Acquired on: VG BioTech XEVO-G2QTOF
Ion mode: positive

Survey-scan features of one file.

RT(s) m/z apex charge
236 535.143 8.9e2 -
236 363.140 3.6e2 -
236 314.142 5.9e2 -
236 207.141 3.6e2 -
236 169.977 4.3e2 -
236 535.152 5.8e2 -
236 613.178 4.4e2 -
236 371.206 3.2e2 -
236 169.978 4.3e2 -
236 613.169 4.2e2 -
237 627.178 5.1e2 -
237 163.133 4.3e2 1
237 533.258 3.8e2 1
237 363.144 6.1e2 -
237 371.212 5.0e2 -
237 207.138 3.7e2 -
237 571.220 3.5e2 -
237 355.108 3.5e2 -
237 314.138 5.1e2 -
237 281.200 3.6e2 -
237 947.284 3.4e2 -
238 169.975 3.5e2 -
238 535.148 3.2e2 -
238 137.095 3.5e2 -
238 128.951 3.7e2 -
238 133.101 8.3e2 -
238 253.145 5.8e2 -
238 235.133 3.9e2 -
238 186.956 4.6e2 -
239 182.988 5.3e2 -
239 834.273 5.4e2 -
239 433.120 4.1e2 -
239 611.150 4.6e2 -
239 650.236 3.3e2 -
239 227.129 3.2e2 -
239 253.141 4.7e2 -
239 489.180 4.5e2 -
239 191.137 4.0e2 -
239 154.991 3.5e2 -
239 227.170 3.1e2 -
